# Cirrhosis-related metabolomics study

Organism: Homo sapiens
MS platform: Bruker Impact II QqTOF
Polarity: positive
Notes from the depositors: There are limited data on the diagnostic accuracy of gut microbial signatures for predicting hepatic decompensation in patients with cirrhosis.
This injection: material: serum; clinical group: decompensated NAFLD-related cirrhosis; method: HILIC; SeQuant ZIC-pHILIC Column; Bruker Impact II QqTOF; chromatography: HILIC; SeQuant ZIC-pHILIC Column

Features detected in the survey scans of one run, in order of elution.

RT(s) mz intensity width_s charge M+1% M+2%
731 110.071 5.3e3 49 - - -
749 178.058 3.1e3 30 - - -
754 111.055 3.0e3 107 - - -
756 157.079 2.7e3 47 - - -
762 315.231 4.0e3 19 - - -
765 133.027 4.1e4 10 - - -
765 593.002 3.6e3 9 1 30 -
768 248.021 2.7e3 10 - - -
771 310.192 3.0e3 14 - - -
781 170.092 1.3e4 27 - - -
782 156.076 3.0e4 64 1 8 -
803 178.058 3.6e3 68 - - -
867 203.150 1.5e4 23 - - -
872 189.159 1.1e4 20 - - -
883 175.143 1.3e4 18 - - -
920 130.086 9.3e3 13 - - -
921 161.128 5.9e4 15 1 9 -
943 309.165 6.4e3 23 - - -
958 295.149 6.6e3 14 1 18 -
967 130.086 7.8e4 16 1 7 -
969 147.112 2.2e5 16 1 8 1
969 293.218 5.9e3 17 1 19 -
969 169.094 4.4e3 23 - - -
971 84.081 7.9e3 15 1 11 -
972 118.086 6.1e3 381 - - -
972 129.102 3.9e3 16 - - -
995 70.065 5.5e3 20 - - -
995 155.078 3.9e3 23 - - -
997 133.097 1.2e5 19 1 6 1
997 116.070 7.5e4 17 1 6 -
997 115.086 1.9e4 18 - - -
997 265.186 6.8e3 17 - - -
999 189.134 7.4e3 17 - - -
1023 175.118 5.9e4 19 1 8 -
1026 486.976 4.7e3 12 - - -
1026 650.983 3.8e3 15 - - -
1026 568.979 2.9e3 12 - - -
1026 404.972 2.7e3 9 - - -
1029 197.100 1.3e4 18 1 8 -
1029 383.089 4.1e3 21 - - -
1029 732.984 2.9e3 21 - - -
1032 219.082 1.2e4 18 1 8 -
1032 705.999 3.0e3 54 - - -
1032 547.094 2.8e3 18 - - -
1035 90.976 5.8e3 66 - - -
1038 582.994 2.0e4 60 1 16 -
1041 104.992 9.3e5 51 1 2 -
1041 81.031 1.7e4 63 1 5 -
1041 747.000 1.3e4 54 1 24 9
1041 123.002 5.0e3 51 - - -
1044 172.979 9.8e3 60 - - -
1044 877.513 5.1e3 39 1 17 -
1044 672.508 3.1e3 48 2 49 -
1044 870.005 2.7e3 51 - - -
1047 254.982 3.2e4 57 - - -
1047 720.015 2.8e4 36 2 44 -
1047 500.992 2.7e4 57 1 15 -
1047 836.011 1.0e4 42 1 22 -
1047 638.514 7.1e3 36 2 40 -
1047 754.511 5.1e3 45 1 13 -
1047 336.985 3.9e3 57 - - -
1047 959.520 3.7e3 42 - - -
1047 918.519 3.7e3 42 1 20 -
1047 597.513 3.4e3 36 - - -
1047 952.359 2.6e3 30 - - -
1050 515.007 3.8e5 39 1 12 3
1050 597.010 2.0e5 42 1 14 4
1050 679.014 1.3e5 39 1 18 6
1050 843.018 6.6e4 36 1 23 6
1050 802.017 2.6e4 36 2 49 -
1050 713.007 1.1e4 45 1 15 -
1050 843.520 1.1e4 36 2 139 -
1050 187.010 9.4e3 21 - - -
1050 713.510 4.6e3 48 1 15 -
1050 1000.020 4.5e3 39 2 65 -
1053 268.998 1.2e6 39 1 6 1
1053 186.994 8.2e5 42 1 4 1
1053 433.004 3.5e5 39 1 10 3
1053 351.001 1.2e5 42 1 10 -
1053 761.016 9.8e4 36 1 21 5
1053 925.023 3.2e4 36 1 25 -
1053 638.013 2.0e4 36 1 14 -
1053 884.021 1.7e4 33 2 55 -
1053 795.010 1.2e4 42 1 17 -
1053 754.008 1.2e4 45 - - -
1053 966.023 1.1e4 33 2 63 -
1053 877.013 9.1e3 42 1 23 -
1053 679.516 8.8e3 36 1 12 -
1053 925.525 8.7e3 33 2 90 -
1053 918.015 7.5e3 42 1 24 -
1053 631.005 6.5e3 45 2 38 -
1053 911.006 6.0e3 51 1 29 12
1053 993.009 5.3e3 48 1 29 14
1056 664.997 1.5e4 54 1 23 10
1056 761.518 1.4e4 36 1 11 -
1056 829.002 1.2e4 54 1 24 11
1056 672.007 7.8e3 45 - - -
1056 959.016 6.7e3 39 - - -
1056 836.513 4.7e3 45 1 21 -
1059 795.512 5.2e3 45 - - -
1062 105.004 1.2e4 42 - - -
1065 418.988 1.7e4 57 - - -
1065 788.002 3.6e3 48 2 48 -
1068 106.997 4.3e3 51 - - -
1077 687.002 2.9e3 15 - - -
1077 769.004 2.9e3 15 - - -
1080 284.972 5.6e4 26 1 8 7
1080 448.978 2.9e4 24 1 12 10
1080 776.989 9.5e3 21 1 22 -
1080 858.990 5.1e3 12 1 41 -
1083 120.966 5.1e4 29 1 3 8
1083 202.969 4.5e4 26 1 5 8
1083 530.981 3.0e4 24 1 15 12
1083 612.984 1.9e4 24 1 18 14
1083 366.975 1.5e4 26 1 10 12
1083 694.986 1.4e4 18 1 21 -
1083 762.974 4.1e3 21 1 35 -
1083 844.974 3.1e3 15 1 36 -
1086 598.970 6.1e3 29 1 18 12
1086 434.963 6.1e3 29 - - -
1086 710.961 5.9e3 24 1 23 -
1086 270.956 5.4e3 33 - - -
1086 680.972 5.0e3 21 1 26 21
1086 792.963 4.2e3 21 1 27 -
1089 546.955 1.4e4 24 1 16 19
1089 464.953 1.3e4 26 1 13 18
1089 628.959 8.9e3 24 1 15 21
1089 516.966 7.8e3 26 1 18 13
1089 598.968 6.0e3 29 - - -
1089 778.947 2.6e3 24 - - -
1091 532.940 6.1e3 26 1 15 24
1091 562.930 5.9e3 24 1 15 31
1091 614.944 4.3e3 23 1 20 -
1091 696.947 3.4e3 26 1 31 32
1091 726.934 2.9e3 23 1 24 35
1094 300.946 1.5e4 30 1 12 19
1094 218.943 1.4e4 32 1 7 18
1094 382.949 7.0e3 27 1 9 18
1094 450.938 4.3e3 30 1 18 24
1094 644.933 3.5e3 23 1 21 33
1097 480.927 5.5e3 27 1 14 23
1097 630.917 2.9e3 15 - - -
1100 548.914 4.3e3 21 1 19 29
1100 286.930 4.0e3 31 - - -
1100 398.923 3.7e3 21 - - -
1103 136.940 6.6e4 32 1 3 15
1103 316.920 5.4e3 25 - - -
1103 466.911 3.1e3 23 - - -
1106 122.924 6.6e3 29 - - -
1106 234.917 3.8e3 24 - - -
1112 156.041 3.0e3 37 - - -
1355 118.086 3.7e3 524 - - -
1423 83.022 7.0e3 491 - - -
1665 250.177 4.1e3 56 - - -
1672 228.195 1.1e4 67 1 19 -
1774 73.065 3.3e3 83 - - -
